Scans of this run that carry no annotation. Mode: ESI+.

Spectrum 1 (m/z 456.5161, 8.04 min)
102.123 [34]
102.129 [47]
152.028 [33]
173.094 [49]
173.102 [71]
173.111 [59]
173.119 [44]
204.109 [41]
204.118 [46]
204.127 [40]
411.655 [58]
411.680 [100]
411.758 [48]
441.291 [33]

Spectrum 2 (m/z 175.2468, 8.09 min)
95.073 [22]
95.080 [64]
95.086 [78]
95.092 [44]
104.064 [60]
105.031 [27]
105.070 [100]
131.118 [47]
155.897 [18]

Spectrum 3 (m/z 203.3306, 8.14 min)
95.073 [44]
95.080 [82]
95.086 [64]
97.962 [40]
97.968 [34]
103.049 [100]
105.070 [60]
118.065 [48]

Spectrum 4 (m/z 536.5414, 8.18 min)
119.082 [47]
120.089 [55]
120.096 [40]
133.060 [39]
147.112 [45]
147.119 [58]
203.176 [38]
203.185 [48]
228.094 [40]
228.103 [41]
332.204 [35]
411.655 [97]
411.680 [100]
411.758 [76]

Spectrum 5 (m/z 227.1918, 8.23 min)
95.080 [72]
95.086 [83]
97.059 [62]
97.103 [60]
97.994 [62]
109.105 [64]
123.079 [60]
124.081 [74]
128.960 [70]
143.948 [68]
143.955 [72]
157.097 [79]
157.105 [100]
157.113 [60]

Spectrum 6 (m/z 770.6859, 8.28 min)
134.095 [33]
161.126 [36]
175.147 [65]
176.157 [24]
177.086 [27]
203.166 [55]
231.164 [29]
244.115 [100]
262.128 [41]
411.655 [69]
411.680 [31]
411.758 [40]
623.323 [32]
649.873 [29]

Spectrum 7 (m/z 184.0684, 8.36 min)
102.123 [100]
103.010 [40]
103.126 [71]
113.995 [51]
123.100 [73]

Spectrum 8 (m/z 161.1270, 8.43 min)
117.060 [41]
117.066 [81]
117.073 [67]
120.026 [33]
120.033 [89]
120.040 [100]
120.047 [48]
155.881 [44]

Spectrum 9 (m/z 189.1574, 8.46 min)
105.064 [82]
107.078 [100]
108.900 [55]
117.025 [75]
130.066 [57]
147.042 [48]
149.005 [61]

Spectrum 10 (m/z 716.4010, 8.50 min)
175.139 [39]
180.099 [51]
194.109 [21]
196.131 [51]
200.163 [40]
210.141 [100]
214.147 [20]
228.151 [44]
229.159 [28]
269.166 [21]
276.130 [22]
411.655 [47]
411.680 [41]
649.841 [25]

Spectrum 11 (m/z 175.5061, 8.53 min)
119.061 [48]
119.068 [100]
119.075 [96]
119.082 [40]
155.945 [32]

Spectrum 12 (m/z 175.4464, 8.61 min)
118.058 [45]
118.065 [100]
118.072 [93]
118.079 [38]
155.897 [28]

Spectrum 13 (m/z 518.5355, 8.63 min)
104.096 [40]
104.102 [58]
104.109 [39]
105.064 [41]
105.070 [38]
175.130 [74]
175.139 [100]
175.147 [83]
175.156 [46]
184.058 [39]
184.067 [50]
342.199 [36]
411.655 [45]
411.680 [48]

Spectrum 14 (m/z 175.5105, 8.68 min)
99.040 [30]
99.046 [33]
105.064 [56]
117.066 [100]

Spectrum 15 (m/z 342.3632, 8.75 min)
95.080 [80]
95.086 [76]
105.103 [63]
109.092 [63]
109.099 [100]
109.105 [70]
124.025 [61]
124.032 [69]
157.089 [59]
184.196 [59]
197.075 [65]
256.147 [59]
264.013 [61]
264.044 [70]

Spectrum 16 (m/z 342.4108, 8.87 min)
105.064 [74]
119.082 [88]
128.031 [48]
131.089 [71]
142.049 [63]
143.080 [98]
145.093 [100]
156.056 [52]
171.111 [97]
173.119 [76]
183.120 [45]
197.120 [59]
199.122 [52]
211.100 [65]

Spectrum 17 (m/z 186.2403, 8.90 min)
95.036 [23]
95.042 [34]
95.049 [24]
96.011 [33]
96.017 [39]
96.023 [24]
102.129 [100]
103.126 [27]
106.901 [18]
117.066 [40]
118.079 [42]
139.037 [43]
145.100 [43]
146.035 [17]

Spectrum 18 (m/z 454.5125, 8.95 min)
111.051 [26]
111.058 [33]
120.075 [29]
120.082 [31]
149.090 [43]
149.098 [33]
200.163 [26]
228.141 [31]
228.151 [37]
380.294 [29]
380.306 [28]
411.655 [100]
411.680 [96]
411.758 [36]

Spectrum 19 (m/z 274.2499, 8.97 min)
95.042 [54]
100.073 [65]
111.031 [56]
111.037 [56]
119.088 [60]
147.065 [75]
147.073 [100]
147.081 [67]
159.101 [72]
159.109 [95]
159.117 [65]
171.111 [65]
171.119 [61]
175.063 [60]

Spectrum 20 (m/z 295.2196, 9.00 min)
95.042 [80]
95.049 [100]
95.055 [71]
95.073 [48]
95.080 [76]
95.086 [71]
95.092 [36]
105.057 [34]
105.064 [49]
109.092 [41]
109.099 [80]
109.105 [70]
133.096 [42]
133.104 [41]

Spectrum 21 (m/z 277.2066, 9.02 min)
95.042 [26]
97.097 [22]
97.103 [34]
97.109 [22]
107.085 [24]
119.088 [30]
125.052 [27]
143.042 [50]
143.073 [28]
156.024 [23]
166.040 [27]
171.045 [65]
179.988 [23]
189.046 [100]

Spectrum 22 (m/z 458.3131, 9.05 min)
100.105 [25]
102.123 [33]
102.129 [28]
132.094 [25]
175.130 [25]
175.139 [22]
200.082 [24]
204.100 [26]
204.109 [28]
266.101 [23]
266.112 [28]
411.655 [68]
411.680 [100]
411.758 [41]

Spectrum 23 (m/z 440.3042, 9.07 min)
107.085 [22]
121.100 [25]
129.068 [24]
146.058 [25]
159.101 [24]
171.111 [41]
171.119 [34]
180.961 [27]
205.181 [25]
206.804 [22]
206.813 [31]
411.655 [77]
411.680 [100]
411.758 [50]

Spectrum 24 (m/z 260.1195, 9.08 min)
95.073 [59]
102.142 [77]
105.070 [69]
107.045 [54]
117.879 [64]
119.005 [95]
129.068 [100]
161.045 [62]
178.076 [74]
179.077 [54]
195.003 [56]
196.025 [87]
214.993 [62]
224.968 [54]

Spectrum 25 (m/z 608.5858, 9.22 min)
175.130 [74]
175.139 [78]
175.147 [54]
249.061 [51]
249.071 [49]
314.257 [50]
314.268 [49]
411.655 [93]
411.680 [100]
411.758 [75]
576.235 [51]
576.250 [77]
576.266 [89]
576.281 [49]

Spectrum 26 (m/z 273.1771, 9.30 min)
106.068 [79]
127.013 [88]
145.093 [94]
147.089 [85]
147.112 [82]
152.938 [88]
155.002 [85]
159.093 [100]
161.086 [97]
168.002 [88]
186.036 [82]
200.982 [61]
212.014 [64]
254.098 [82]

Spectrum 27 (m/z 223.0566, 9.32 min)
115.048 [43]
115.956 [76]
119.040 [100]
131.053 [57]
131.978 [54]
149.044 [70]
155.945 [43]
191.024 [70]
207.041 [78]

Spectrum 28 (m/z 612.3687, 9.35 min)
168.084 [41]
168.092 [62]
168.101 [60]
168.109 [42]
175.130 [34]
175.139 [79]
175.147 [100]
175.156 [79]
175.164 [39]
214.137 [34]
411.655 [51]
411.680 [81]
411.758 [40]
585.219 [40]

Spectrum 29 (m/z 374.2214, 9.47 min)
95.073 [22]
95.080 [42]
95.086 [45]
95.092 [35]
107.085 [18]
109.092 [22]
119.088 [27]
121.100 [27]
133.104 [21]
134.102 [20]
156.056 [100]
159.117 [19]
189.159 [31]
217.196 [23]

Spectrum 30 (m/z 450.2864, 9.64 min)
102.123 [21]
106.068 [24]
113.068 [41]
113.074 [45]
113.081 [28]
131.075 [29]
131.082 [26]
175.139 [27]
240.093 [27]
240.103 [25]
411.655 [100]
411.680 [88]
411.732 [23]
411.758 [58]

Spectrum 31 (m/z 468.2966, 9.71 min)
97.053 [45]
107.078 [61]
107.085 [57]
133.096 [43]
338.146 [48]
338.158 [49]
411.655 [77]
411.680 [100]
411.758 [86]
447.678 [43]
464.277 [56]
464.290 [99]
464.304 [92]
464.318 [64]

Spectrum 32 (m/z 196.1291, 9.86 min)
105.057 [58]
125.152 [30]
131.082 [77]
134.095 [62]
143.050 [100]
168.092 [88]
190.051 [40]

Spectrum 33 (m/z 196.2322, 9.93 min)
107.045 [28]
134.028 [72]
134.102 [72]
135.038 [75]
135.082 [97]
166.073 [97]
166.097 [100]

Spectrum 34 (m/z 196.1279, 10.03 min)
95.049 [93]
95.055 [77]
98.056 [70]
98.063 [97]
103.055 [73]
103.062 [67]
107.045 [60]
107.052 [100]
107.058 [90]
134.087 [67]
134.095 [93]
135.030 [73]
135.038 [80]
190.980 [67]

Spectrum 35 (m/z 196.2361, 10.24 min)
116.045 [55]
116.052 [95]
116.059 [82]
134.080 [55]
134.087 [100]
134.095 [86]

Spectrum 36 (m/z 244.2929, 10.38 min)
95.067 [54]
95.073 [78]
95.080 [80]
95.086 [62]
97.059 [56]
121.100 [54]
134.036 [50]
144.092 [50]
161.069 [66]
161.077 [100]
161.086 [64]
164.986 [66]
164.994 [54]
174.132 [54]

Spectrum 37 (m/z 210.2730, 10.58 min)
97.053 [36]
97.059 [46]
124.081 [36]
124.088 [32]
143.088 [75]
143.095 [100]
143.103 [50]

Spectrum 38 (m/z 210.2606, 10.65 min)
119.082 [100]
124.074 [59]
149.028 [41]
166.073 [78]
200.991 [32]

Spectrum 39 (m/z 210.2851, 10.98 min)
108.073 [30]
111.078 [57]
118.065 [47]
124.081 [48]
138.088 [100]
146.973 [42]
166.073 [33]
167.073 [43]

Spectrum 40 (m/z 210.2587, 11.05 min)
105.142 [41]
108.033 [53]
108.040 [91]
108.046 [62]
110.089 [50]
110.096 [100]
110.103 [81]
110.109 [38]
155.881 [38]

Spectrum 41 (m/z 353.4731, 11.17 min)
95.080 [41]
95.086 [57]
95.092 [45]
95.098 [30]
97.090 [33]
97.097 [69]
97.103 [63]
97.109 [30]
107.078 [66]
107.085 [100]
107.091 [75]
123.107 [43]
123.114 [63]
123.121 [41]

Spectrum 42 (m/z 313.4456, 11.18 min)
95.086 [19]
95.092 [17]
101.904 [19]
102.123 [29]
105.057 [21]
121.100 [25]
133.126 [20]
147.035 [23]
171.045 [23]
173.119 [16]
176.022 [23]
189.046 [100]
190.051 [26]
265.004 [17]

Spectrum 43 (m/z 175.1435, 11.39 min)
125.138 [100]

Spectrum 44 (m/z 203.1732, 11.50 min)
119.054 [42]
119.061 [100]
119.068 [88]
119.075 [35]

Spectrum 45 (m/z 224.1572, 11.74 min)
96.928 [56]
96.934 [82]
96.940 [56]
100.105 [62]
100.111 [77]
100.117 [44]
105.064 [92]
117.989 [95]
127.974 [67]
160.047 [100]
164.000 [72]
190.051 [31]
201.955 [79]

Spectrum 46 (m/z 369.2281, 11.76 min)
107.085 [43]
107.091 [43]
124.124 [43]
143.080 [44]
149.082 [88]
149.090 [100]
149.098 [53]
157.973 [43]
175.980 [56]
175.989 [43]
211.044 [41]
281.037 [54]
286.031 [44]
286.042 [46]

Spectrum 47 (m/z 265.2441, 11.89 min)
95.055 [77]
95.061 [97]
97.059 [83]
97.065 [100]
99.065 [74]
107.078 [66]
121.093 [94]
121.100 [86]
123.114 [69]
123.121 [83]
139.105 [74]
139.112 [83]
184.990 [71]
184.998 [91]

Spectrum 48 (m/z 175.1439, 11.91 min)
105.070 [68]
105.077 [59]
117.053 [45]
117.060 [100]
117.066 [95]

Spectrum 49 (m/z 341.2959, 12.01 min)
95.080 [57]
97.065 [67]
111.057 [78]
111.064 [91]
111.071 [57]
137.119 [61]
160.973 [69]
160.981 [100]
160.989 [59]
219.091 [57]
219.101 [50]
266.008 [56]
266.019 [54]
283.021 [54]

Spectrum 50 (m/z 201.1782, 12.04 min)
95.092 [38]
95.098 [67]
95.104 [45]
102.123 [100]
120.082 [90]

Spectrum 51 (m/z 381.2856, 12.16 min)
95.073 [57]
95.080 [100]
95.086 [81]
95.092 [29]
123.114 [42]
123.121 [40]
157.089 [36]
157.097 [47]
161.118 [35]
161.126 [45]
237.140 [44]
237.150 [51]
342.293 [40]
342.304 [32]

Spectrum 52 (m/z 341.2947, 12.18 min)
95.073 [49]
95.080 [100]
95.086 [97]
95.092 [53]
97.090 [54]
97.097 [76]
97.103 [64]
97.109 [34]
109.065 [27]
109.092 [58]
109.099 [78]
109.105 [56]
123.114 [40]
123.121 [32]

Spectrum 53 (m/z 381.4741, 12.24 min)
102.116 [53]
102.123 [100]
102.129 [81]
109.092 [69]
109.099 [74]
109.105 [53]
121.086 [67]
121.093 [77]
158.133 [56]
197.120 [59]
197.129 [64]
198.129 [60]
211.137 [54]
211.146 [76]

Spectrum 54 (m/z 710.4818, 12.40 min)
100.105 [35]
100.111 [39]
175.147 [67]
196.122 [50]
210.141 [85]
214.137 [43]
224.159 [77]
228.151 [100]
242.164 [68]
356.214 [32]
411.654 [39]
411.680 [32]
411.758 [37]
706.439 [43]

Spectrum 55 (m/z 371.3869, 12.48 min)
99.065 [60]
102.123 [62]
119.088 [85]
203.175 [57]
225.034 [64]
266.993 [96]
267.990 [81]
268.989 [72]
278.965 [62]
281.027 [100]
281.069 [68]
283.010 [64]
284.990 [83]
299.055 [79]

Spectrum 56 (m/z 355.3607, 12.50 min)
109.099 [67]
123.121 [76]
145.085 [48]
172.126 [100]
189.054 [73]
224.026 [94]
270.136 [39]
311.359 [88]
312.099 [39]
312.862 [61]
312.885 [36]

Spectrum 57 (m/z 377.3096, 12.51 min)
95.073 [35]
95.080 [57]
95.086 [47]
95.092 [26]
109.099 [63]
131.082 [35]
143.080 [28]
150.154 [23]
157.097 [100]
159.117 [26]
183.111 [57]
237.160 [57]
252.168 [28]
253.218 [25]

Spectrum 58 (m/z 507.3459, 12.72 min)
147.112 [36]
147.119 [52]
156.032 [37]
183.008 [35]
255.233 [36]
255.243 [55]
255.253 [43]
384.267 [40]
384.279 [55]
411.654 [65]
411.680 [70]
411.758 [100]
425.413 [39]
468.762 [40]

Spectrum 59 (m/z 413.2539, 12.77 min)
102.129 [27]
121.072 [18]
123.043 [21]
149.013 [22]
156.985 [82]
158.981 [36]
176.149 [19]
176.993 [16]
241.029 [31]
241.048 [25]
252.975 [28]
411.654 [63]
411.680 [100]
411.732 [17]

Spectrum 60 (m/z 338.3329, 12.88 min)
100.060 [22]
100.066 [76]
100.073 [100]
100.079 [68]
100.086 [31]
109.099 [24]
126.084 [40]
128.096 [46]
139.112 [58]
151.113 [40]
155.145 [31]
220.089 [32]
256.015 [51]

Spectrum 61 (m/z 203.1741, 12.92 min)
99.065 [81]
99.072 [100]
99.078 [62]
105.057 [41]
105.064 [84]
105.070 [72]
190.051 [50]

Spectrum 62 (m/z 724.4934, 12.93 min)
133.082 [19]
156.056 [30]
175.139 [100]
210.132 [96]
224.159 [34]
228.151 [66]
242.164 [21]
339.315 [19]
411.654 [41]
411.680 [41]
411.758 [30]
493.233 [33]
649.840 [34]
722.584 [28]

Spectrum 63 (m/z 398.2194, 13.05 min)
97.065 [69]
105.064 [77]
119.088 [60]
131.075 [71]
135.111 [66]
145.093 [66]
158.101 [66]
159.125 [60]
160.128 [94]
196.033 [83]
201.153 [69]
210.989 [60]
250.085 [91]
326.338 [100]

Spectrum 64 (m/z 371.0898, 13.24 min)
102.123 [100]
125.109 [12]
143.073 [16]
265.015 [28]
266.983 [40]
284.990 [27]
286.988 [39]
357.438 [21]
368.411 [47]

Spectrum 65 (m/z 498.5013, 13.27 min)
102.110 [30]
102.123 [32]
108.086 [38]
109.065 [64]
119.081 [53]
133.082 [33]
175.097 [32]
175.147 [100]
186.071 [41]
220.079 [26]
220.098 [30]
411.654 [79]
411.680 [62]
411.758 [48]

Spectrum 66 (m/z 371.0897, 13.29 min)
97.097 [41]
97.103 [39]
102.123 [100]
124.117 [78]
180.005 [78]
249.131 [46]
258.899 [80]
266.931 [61]
282.082 [56]
312.885 [49]
368.411 [41]

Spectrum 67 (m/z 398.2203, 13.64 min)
115.035 [48]
134.095 [61]
159.101 [55]
182.056 [59]
182.099 [30]
182.141 [66]
183.111 [45]
213.144 [100]
214.156 [57]
360.663 [27]

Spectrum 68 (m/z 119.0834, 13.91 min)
110.970 [100]

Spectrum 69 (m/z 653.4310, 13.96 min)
117.080 [21]
119.081 [100]
137.127 [14]
210.132 [15]
316.038 [17]
319.219 [17]
322.210 [27]
387.186 [17]
411.654 [41]
411.680 [57]
411.758 [51]
649.840 [33]
651.476 [27]

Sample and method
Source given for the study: Fungi
Mass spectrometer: micrOTOF
Preparation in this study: Crude extracts of fungal pure cultures analysed by UPLC-HR-ESI-MS/MS on a micrOTOF instrument.
Run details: material: crude extract of pure culture; setting: root endosphere of plants, Europe; method: UPLC-HR-ESI-MS/MS micrOTOF
Data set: Metabolomics-based chemotaxonomy of root endophytic fungi - UPLC-HR-ESI-MS/MS dataset
Repository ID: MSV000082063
